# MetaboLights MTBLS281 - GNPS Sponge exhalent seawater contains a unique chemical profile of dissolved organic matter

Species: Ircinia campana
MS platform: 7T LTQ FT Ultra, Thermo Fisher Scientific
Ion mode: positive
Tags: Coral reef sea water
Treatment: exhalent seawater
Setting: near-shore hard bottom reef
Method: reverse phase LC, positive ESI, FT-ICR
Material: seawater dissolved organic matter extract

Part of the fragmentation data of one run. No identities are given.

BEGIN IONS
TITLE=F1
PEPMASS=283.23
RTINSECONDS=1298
197.0794 47
211.1204 37
223.2826 50
224.1023 40
237.1289 100
247.1395 115
249.0443 49
255.1834 124
265.1315 999
266.1449 32
END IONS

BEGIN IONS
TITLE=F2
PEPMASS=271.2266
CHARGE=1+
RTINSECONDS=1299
183.1778 54
199.0931 64
209.1634 52
211.0838 51
213.0523 40
215.1284 58
225.2543 95
227.0017 33
228.1341 34
229.1095 156
235.1301 224
239.0884 230
243.0724 168
253.0214 999
254.1898 124
END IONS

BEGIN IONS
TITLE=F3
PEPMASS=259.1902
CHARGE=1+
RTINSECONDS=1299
129.0753 313
129.9060 229
146.8892 697
148.0689 422
156.1177 200
189.0845 77
191.1238 54
199.2046 56
199.9108 212
201.0856 106
202.1515 78
214.1825 135
215.1194 103
215.9499 62
217.1396 132
218.1856 316
231.0343 74
232.1815 254
241.2739 167
242.0394 999
243.0899 172
250.9894 58
END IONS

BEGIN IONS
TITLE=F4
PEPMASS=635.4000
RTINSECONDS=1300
265.3282 47
307.0011 45
338.2658 90
347.1406 52
399.2565 94
410.3931 60
436.9345 45
463.1232 999
464.0809 133
489.3272 82
508.4565 65
547.3885 50
563.3309 70
567.4177 46
575.6432 62
577.8641 92
591.0505 111
592.2386 73
599.1615 150
605.1710 62
617.3341 347
618.3805 88
END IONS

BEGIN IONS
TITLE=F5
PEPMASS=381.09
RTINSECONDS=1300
179.0848 93
189.2423 57
217.1056 79
235.0623 80
254.1408 37
279.0876 221
291.0259 69
307.0025 124
308.9114 334
317.1254 65
319.3265 30
345.1503 84
362.1344 87
362.9557 999
END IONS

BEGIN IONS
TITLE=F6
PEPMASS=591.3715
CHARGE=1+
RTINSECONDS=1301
257.3093 42
325.0034 32
375.1638 77
393.1225 32
419.2715 999
420.4058 129
465.2083 33
474.2375 34
492.4927 33
504.3282 34
511.1216 45
531.5048 46
545.2249 41
546.3785 41
554.5872 62
555.4107 79
559.0713 48
573.1948 290
574.0596 53
574.5991 83
END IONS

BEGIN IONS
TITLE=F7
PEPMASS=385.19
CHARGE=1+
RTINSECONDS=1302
277.2148 310
313.1972 127
321.3446 31
331.1688 153
339.2043 60
349.0299 882
367.0550 999
END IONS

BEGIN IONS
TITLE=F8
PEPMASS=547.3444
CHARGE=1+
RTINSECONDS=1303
331.3116 161
375.2340 999
376.2953 298
419.0917 70
420.0130 115
431.3095 76
459.4774 118
467.0697 82
471.2369 79
483.3019 71
484.2743 95
487.2549 95
501.3582 68
502.0509 86
503.3808 128
504.2718 91
511.0923 117
514.7452 87
528.4532 156
529.2151 661
529.8312 87
530.3911 80
END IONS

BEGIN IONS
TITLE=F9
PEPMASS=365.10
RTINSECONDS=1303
117.1472 38
119.0580 181
177.2184 32
200.9962 166
202.0996 61
218.2682 47
219.9977 110
223.1570 33
251.1380 50
279.0052 49
291.2841 46
293.2041 45
301.2785 89
307.2080 50
309.3082 33
318.2356 76
319.1911 125
323.1566 40
329.2617 138
346.1107 180
347.0624 999
347.7825 66
END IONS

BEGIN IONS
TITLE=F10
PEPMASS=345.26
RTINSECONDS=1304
189.1604 33
196.9930 41
217.0991 782
218.1500 91
299.1790 49
309.1908 691
327.0959 999
328.3445 35
END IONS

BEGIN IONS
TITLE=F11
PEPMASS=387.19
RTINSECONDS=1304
258.9908 84
277.1347 253
281.2270 45
289.2982 41
295.1355 53
313.1748 89
315.1532 70
323.2819 34
325.2223 107
331.1776 41
333.2052 72
341.0970 126
343.1600 41
351.0974 864
359.1283 62
368.9843 999
END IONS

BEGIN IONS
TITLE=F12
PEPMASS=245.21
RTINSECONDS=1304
184.9772 37
189.1943 96
201.0375 46
203.1140 87
204.1837 45
227.1482 999
228.0385 63
230.0925 42
END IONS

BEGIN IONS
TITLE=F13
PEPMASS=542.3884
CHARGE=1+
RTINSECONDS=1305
199.0916 510
331.0757 31
415.3408 42
474.2840 31
481.1336 31
496.2029 33
506.4635 31
510.7588 51
519.2478 32
524.0336 91
524.5408 154
525.1865 999
END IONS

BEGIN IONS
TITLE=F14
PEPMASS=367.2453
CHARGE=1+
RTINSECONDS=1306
234.1773 32
239.1469 36
303.2430 86
307.1136 88
309.0836 33
321.2151 135
324.2782 33
331.1795 158
339.1586 69
348.2465 59
349.1643 999
350.0590 111
352.3638 34
END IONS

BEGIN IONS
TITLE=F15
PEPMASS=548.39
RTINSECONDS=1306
237.1378 116
252.2744 147
260.0974 154
292.3162 110
375.2330 924
376.2383 258
421.3174 144
431.2893 353
448.2323 286
449.1694 887
457.7961 107
467.2183 765
485.1345 915
503.3443 135
504.5692 179
505.3470 211
512.0225 209
513.2888 306
520.2042 167
530.2677 999
531.2617 230
542.7996 141
END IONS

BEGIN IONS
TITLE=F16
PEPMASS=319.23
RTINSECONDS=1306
98.9342 59
219.2170 32
259.1690 55
262.9663 46
273.0499 347
274.2703 34
275.1444 42
283.1190 72
291.1665 46
301.0711 999
END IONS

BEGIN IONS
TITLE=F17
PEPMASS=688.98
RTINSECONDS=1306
323.0939 77
421.2571 125
423.8626 88
450.6740 96
469.8112 76
492.3219 74
493.1942 82
529.9875 166
583.4131 97
591.3882 216
608.9100 101
616.4170 78
631.4189 76
644.3070 371
645.2855 193
650.8117 190
656.5555 87
661.6263 124
669.9755 559
670.6516 610
671.3895 999
680.1016 159
END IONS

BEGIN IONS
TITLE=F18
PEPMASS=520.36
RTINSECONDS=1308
329.2792 127
362.9963 105
421.2850 148
431.8424 193
440.1743 176
449.0511 224
458.3686 157
463.4796 109
464.2994 122
474.2794 164
475.0383 199
476.3017 264
483.3495 165
484.1433 244
484.6903 928
485.2791 520
488.1555 248
488.6666 129
492.3537 184
502.2064 999
503.2019 170
503.7110 102
END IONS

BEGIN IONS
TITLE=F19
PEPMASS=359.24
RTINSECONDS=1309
185.0824 31
227.2771 34
231.0403 48
232.1461 56
257.0666 34
259.2971 39
265.0983 50
271.2103 50
273.2309 111
285.0016 42
295.0988 61
299.0768 95
313.0641 178
314.2195 47
315.2340 78
317.2166 56
323.1318 83
327.1741 38
331.2953 75
340.3425 142
341.1781 999
342.1566 189
END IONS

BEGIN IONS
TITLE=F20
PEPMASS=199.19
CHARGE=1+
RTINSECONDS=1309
80.8680 85
82.9921 154
84.0893 174
93.0789 117
96.0192 106
96.8879 131
98.1083 84
101.0013 122
107.0974 129
112.0041 102
125.1570 129
126.0135 102
127.9171 127
140.1041 119
142.9756 109
152.9317 216
157.0941 449
157.9037 119
167.0320 193
171.0490 596
181.0137 999
182.0606 247
END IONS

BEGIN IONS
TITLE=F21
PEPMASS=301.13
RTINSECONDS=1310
173.0483 117
192.9531 93
201.1207 272
202.1637 143
203.0083 90
207.1439 52
217.1782 55
219.2367 107
227.0570 60
233.0301 130
238.9733 56
240.0253 54
241.1147 160
245.1456 56
255.0505 104
256.9552 83
259.0968 84
265.0811 147
269.0607 106
273.2060 53
282.1957 145
283.0952 999
END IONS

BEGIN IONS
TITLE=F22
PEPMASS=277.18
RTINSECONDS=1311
151.1333 38
175.0927 35
203.1878 43
217.2038 52
220.9646 999
231.1499 60
233.1193 77
235.1479 110
241.1976 36
259.0984 422
260.2521 41
END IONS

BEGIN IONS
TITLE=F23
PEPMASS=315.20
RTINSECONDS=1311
185.0498 37
213.1169 47
219.0697 34
241.0669 80
255.0262 72
257.0185 41
269.1395 173
279.1729 122
287.0476 75
297.1249 999
298.1123 42
END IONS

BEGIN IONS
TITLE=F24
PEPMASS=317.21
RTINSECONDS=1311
137.0770 31
215.1190 54
219.2355 55
229.2316 37
253.1765 44
255.1570 64
257.0812 87
258.0762 31
259.1540 85
261.1340 50
271.1322 256
273.1645 39
281.3422 51
285.3063 42
289.2754 53
299.1254 999
300.0351 88
317.2101 182
END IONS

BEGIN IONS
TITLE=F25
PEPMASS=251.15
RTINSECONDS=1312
137.1781 70
162.9471 100
167.1003 70
177.0456 192
179.1215 162
180.8788 72
189.2047 117
191.0806 942
195.0945 145
199.1259 72
200.1984 279
201.1854 157
205.2031 614
206.1767 94
207.1477 92
209.1700 117
215.0909 79
217.1492 172
218.1174 253
222.9902 191
233.0281 999
234.0123 92
END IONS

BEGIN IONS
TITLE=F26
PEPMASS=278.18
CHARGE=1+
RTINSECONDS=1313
156.1911 52
165.0266 44
166.0630 36
174.0778 156
204.1047 67
207.0031 45
218.1771 83
219.1531 172
221.0372 311
222.0440 999
232.1006 95
233.0023 34
235.1270 35
236.0710 176
242.1633 70
246.0513 77
250.1278 31
259.1942 35
260.0211 552
260.8273 36
261.3281 135
END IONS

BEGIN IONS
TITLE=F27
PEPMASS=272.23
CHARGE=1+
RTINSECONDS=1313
135.0625 55
136.0938 96
148.0529 110
178.0782 62
208.1357 54
212.1676 261
213.1722 201
214.2683 110
214.9550 63
216.2081 131
221.9182 53
226.2223 181
229.0664 64
230.1499 202
231.1534 93
236.2150 271
240.0703 136
243.1628 77
243.9866 283
254.0226 999
255.0968 167
257.1489 159
END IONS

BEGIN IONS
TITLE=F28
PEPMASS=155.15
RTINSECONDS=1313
72.9385 999
95.1255 36
109.0050 108
113.0313 70
113.9152 421
127.0872 81
136.9741 264
146.1781 39
END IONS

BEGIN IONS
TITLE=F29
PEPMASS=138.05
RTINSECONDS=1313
68.8977 105
82.0405 37
95.0378 70
96.1119 999
97.0173 291
109.1135 55
109.9729 325
119.9742 422
121.1359 72
END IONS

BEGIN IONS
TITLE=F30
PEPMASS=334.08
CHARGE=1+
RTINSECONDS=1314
271.1495 190
272.1424 249
287.1629 165
288.0716 250
289.1418 184
305.1024 305
306.1658 293
315.1589 433
316.0869 999
END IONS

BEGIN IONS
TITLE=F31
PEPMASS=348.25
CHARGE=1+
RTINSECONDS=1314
128.9099 30
146.8563 39
174.1720 152
214.0922 208
215.1367 45
220.0947 39
277.1539 31
303.1968 45
312.3215 50
329.2234 121
330.1631 999
331.0056 51
END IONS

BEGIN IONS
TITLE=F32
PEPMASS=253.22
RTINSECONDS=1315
107.0569 55
123.1405 33
125.0138 74
135.0616 34
147.1216 55
151.1210 31
161.0064 52
163.2119 118
179.0665 42
183.1977 52
193.0762 50
195.1083 31
197.0781 231
201.0528 37
203.1459 341
204.1767 71
207.1475 128
211.1242 75
217.0880 128
225.0419 98
235.1269 999
236.0809 50
END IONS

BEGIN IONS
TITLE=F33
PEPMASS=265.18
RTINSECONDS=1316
163.2021 34
180.9471 93
182.0396 999
205.0421 31
219.2176 35
223.0362 54
247.0302 288
248.1465 67
END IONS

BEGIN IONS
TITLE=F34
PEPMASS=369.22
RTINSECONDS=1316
149.1389 69
227.1377 113
231.2419 65
251.2652 45
253.1609 50
283.1832 71
293.2241 68
305.0968 43
306.2626 56
307.1367 84
309.0958 94
323.1094 191
324.2801 72
327.1223 57
332.6509 75
333.3838 281
336.2766 48
340.2765 71
341.1521 49
350.0785 136
351.0450 999
351.9170 129
END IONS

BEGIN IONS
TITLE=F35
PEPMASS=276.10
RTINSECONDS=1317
138.0787 128
147.1192 129
152.9815 110
184.1573 112
185.9859 116
187.1542 97
199.0604 100
203.0307 121
205.1547 101
214.2575 83
216.0484 164
216.9818 140
220.2352 85
229.2333 87
230.2364 418
234.1414 205
240.1982 147
246.9915 145
247.9619 195
258.1889 999
259.2802 345
261.0735 221
END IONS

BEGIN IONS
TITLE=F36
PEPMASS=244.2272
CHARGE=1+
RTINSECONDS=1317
155.9761 451
175.1071 43
184.0007 61
184.9896 61
199.0544 48
200.1974 52
201.2217 34
202.0585 154
202.9834 51
208.1882 53
213.1983 82
216.0937 108
217.2403 30
226.1527 999
227.2283 119
229.1508 68
END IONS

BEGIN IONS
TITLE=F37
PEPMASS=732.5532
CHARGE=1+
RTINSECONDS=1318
390.2323 781
418.3087 519
424.3327 443
438.3176 612
482.1243 282
486.3018 230
494.2768 184
523.5358 476
604.4996 335
626.2988 577
654.3223 396
657.0295 196
670.5840 227
671.1159 474
685.9681 199
688.2804 443
689.2859 293
696.4598 842
697.2537 716
714.3314 865
715.0128 999
717.0944 992
END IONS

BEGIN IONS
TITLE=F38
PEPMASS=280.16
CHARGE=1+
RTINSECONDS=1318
148.9547 363
150.0031 312
166.9717 999
167.8943 975
262.0967 142
263.1576 47
END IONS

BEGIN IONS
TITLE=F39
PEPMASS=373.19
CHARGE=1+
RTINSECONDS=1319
327.0663 47
335.1948 999
336.2248 496
337.1606 115
354.3602 41
355.1612 169
END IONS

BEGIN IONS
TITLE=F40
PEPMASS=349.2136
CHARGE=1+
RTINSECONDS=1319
277.1368 136
295.2095 228
313.1303 110
331.0454 999
END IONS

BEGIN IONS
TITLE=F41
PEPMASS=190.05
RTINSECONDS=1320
147.0533 46
147.8629 54
148.9827 999
162.0612 51
172.1037 146
173.0714 32
END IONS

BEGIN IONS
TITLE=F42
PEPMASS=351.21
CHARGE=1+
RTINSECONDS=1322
277.1727 104
295.1756 267
305.2481 50
315.1006 119
332.2946 59
333.0430 999
END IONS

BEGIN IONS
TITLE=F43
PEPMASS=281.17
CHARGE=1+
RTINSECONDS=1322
112.9213 33
148.8808 144
149.9556 236
150.9043 416
166.9386 352
167.8738 621
168.9352 999
178.9906 136
193.0290 35
197.0406 47
221.1351 68
235.2000 35
236.9836 47
245.2169 84
249.2545 46
253.1415 41
263.0777 527
264.0260 79
265.1218 30
END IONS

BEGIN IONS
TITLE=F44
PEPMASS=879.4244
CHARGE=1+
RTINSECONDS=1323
554.9390 204
715.2957 236
742.0774 549
773.4028 733
785.9440 331
843.1163 617
860.4936 999
879.4167 64
END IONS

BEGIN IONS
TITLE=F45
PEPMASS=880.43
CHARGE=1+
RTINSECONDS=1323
498.1502 334
601.1667 39
807.9518 235
818.0359 147
824.8858 120
844.0847 817
844.6151 332
852.0000 50
862.3451 999
862.8658 401
END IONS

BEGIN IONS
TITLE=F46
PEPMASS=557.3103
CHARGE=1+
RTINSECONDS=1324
255.1385 75
303.1152 74
307.2654 76
358.3335 132
363.0779 242
367.2420 89
429.4320 122
470.0562 56
475.1994 67
483.3370 80
495.6722 57
511.2930 237
512.1681 95
513.1581 291
514.4631 75
521.5129 155
522.1631 68
525.1622 177
538.7148 161
539.2827 999
540.1523 447
548.3884 103
END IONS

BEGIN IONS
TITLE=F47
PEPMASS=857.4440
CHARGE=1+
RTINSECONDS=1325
355.1127 38
359.1111 47
423.2908 34
440.3904 514
499.1738 109
509.1468 105
513.1115 48
534.9755 44
579.1833 999
596.3729 87
619.2821 51
729.3954 161
731.2511 126
769.6574 88
771.3337 129
795.6135 79
797.0264 51
811.3882 221
813.4453 120
839.0488 153
END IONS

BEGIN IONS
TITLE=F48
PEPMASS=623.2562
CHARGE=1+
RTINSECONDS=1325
323.2050 338
324.1914 31
347.2514 36
363.0505 146
475.2072 999
577.3926 30
587.1686 35
605.2087 86
END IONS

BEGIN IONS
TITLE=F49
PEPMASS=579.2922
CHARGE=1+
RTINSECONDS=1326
275.0720 84
301.1382 961
302.0503 999
312.1981 97
341.2268 95
377.4217 88
423.1521 85
443.3406 88
452.3387 169
453.3667 79
458.5397 88
481.0210 80
499.8466 80
501.8185 134
516.1301 219
517.4036 117
543.4584 83
544.3201 130
545.2872 128
561.9365 359
562.5178 135
563.2015 145
END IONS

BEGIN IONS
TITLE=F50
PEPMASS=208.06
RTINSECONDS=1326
94.9163 38
96.0561 44
121.0783 64
124.1260 37
131.1059 83
134.0401 40
137.1197 73
137.9887 141
148.1570 35
148.9731 65
151.0915 133
152.0751 126
162.1119 339
163.0644 77
164.0240 58
165.0348 218
165.9499 217
171.8625 35
176.1427 112
180.0409 367
190.0667 999
191.2395 230
END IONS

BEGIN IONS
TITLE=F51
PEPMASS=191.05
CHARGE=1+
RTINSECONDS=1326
108.8569 132
121.1211 107
123.0948 48
130.9949 98
133.0456 49
134.0695 64
134.9510 182
144.9646 195
148.0854 163
149.1268 569
149.9565 748
151.1751 43
161.9230 59
163.1175 163
173.0783 999
174.1598 141
175.1813 52
END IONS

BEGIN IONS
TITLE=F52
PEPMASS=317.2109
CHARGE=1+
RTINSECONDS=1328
149.0206 120
150.0592 85
163.0668 39
175.0586 83
176.0916 133
254.1932 69
258.2179 35
271.1718 56
272.1729 999
300.1595 200
301.2126 32
END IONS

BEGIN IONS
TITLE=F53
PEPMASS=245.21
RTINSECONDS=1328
118.9686 40
163.1244 32
181.0506 57
185.2132 66
187.1789 43
189.0970 89
199.0261 999
203.0443 135
217.1187 48
227.1999 569
228.1031 49
230.1878 54
236.2328 33
END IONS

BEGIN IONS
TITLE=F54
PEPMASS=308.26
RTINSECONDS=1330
130.0770 362
179.1002 999
252.2584 30
262.2072 44
290.1157 183
291.0677 117
END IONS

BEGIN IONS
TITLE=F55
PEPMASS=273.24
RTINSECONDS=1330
160.9587 70
177.2064 41
191.1218 31
193.0580 47
199.1650 85
200.1447 51
203.1205 112
213.2273 99
214.0298 123
215.1731 123
217.1236 103
227.1040 84
228.2581 58
229.1876 124
230.2047 63
231.1548 267
236.9916 137
241.0258 36
243.2259 57
245.0881 300
255.1061 999
255.9975 84
END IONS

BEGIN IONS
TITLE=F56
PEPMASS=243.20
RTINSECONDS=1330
183.0943 61
183.9172 34
187.1394 33
189.2109 32
197.2281 64
199.1362 41
200.0673 59
201.0524 50
207.0422 221
214.9897 83
225.0398 999
226.0933 31
END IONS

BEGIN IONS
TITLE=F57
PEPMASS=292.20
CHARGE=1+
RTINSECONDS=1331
219.2163 100
249.1660 999
250.1662 836
274.0280 44
END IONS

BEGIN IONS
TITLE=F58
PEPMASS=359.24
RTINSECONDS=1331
177.0907 58
201.1773 49
231.1690 64
232.1485 50
251.0430 78
265.1001 59
272.9540 62
275.1009 71
295.2545 115
299.2016 83
300.1194 48
301.1910 97
313.0452 302
314.1654 69
315.1006 118
317.2491 98
323.2000 209
324.2132 68
327.2312 53
332.3114 48
341.2310 999
342.1399 273
END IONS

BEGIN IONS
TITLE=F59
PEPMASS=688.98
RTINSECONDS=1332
219.0714 213
282.1727 204
285.0552 186
431.4721 413
518.2665 298
525.1851 216
560.3719 312
582.3655 400
591.5127 166
596.8427 286
606.8983 506
622.0950 350
626.4870 204
642.3716 730
643.5317 283
647.1593 202
652.1994 242
653.2252 565
669.7025 253
670.5038 999
671.2590 494
671.9189 813
END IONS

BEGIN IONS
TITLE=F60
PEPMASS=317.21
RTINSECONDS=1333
149.0251 207
160.9949 103
175.1144 304
189.0695 69
215.1692 35
243.2126 89
253.1023 128
271.1536 999
281.2472 42
289.1826 60
299.1438 487
300.0709 36
END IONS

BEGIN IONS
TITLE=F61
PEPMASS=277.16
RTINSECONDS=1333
146.0338 144
147.0850 113
159.9500 61
161.1097 56
188.0133 104
189.0850 184
202.0792 615
203.0896 992
217.2236 57
220.1172 596
221.0752 999
231.1537 30
232.0394 30
235.2677 377
245.0898 51
249.2650 73
259.0954 384
262.1042 116
END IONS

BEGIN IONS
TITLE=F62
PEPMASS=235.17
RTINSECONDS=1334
97.0246 58
123.0682 40
133.1102 33
137.0145 31
146.8987 76
150.9179 59
161.1193 83
164.9788 65
173.1378 43
175.1388 223
176.1429 32
177.0076 51
179.0257 386
182.2048 49
189.1478 89
190.1095 53
192.1624 77
192.9594 225
199.1224 90
202.9458 63
207.0973 59
217.1106 999
END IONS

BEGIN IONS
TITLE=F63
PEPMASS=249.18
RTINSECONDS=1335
189.1689 93
203.0602 90
207.0021 62
216.9303 39
221.0328 57
231.0081 345
232.0700 42
233.1361 999
END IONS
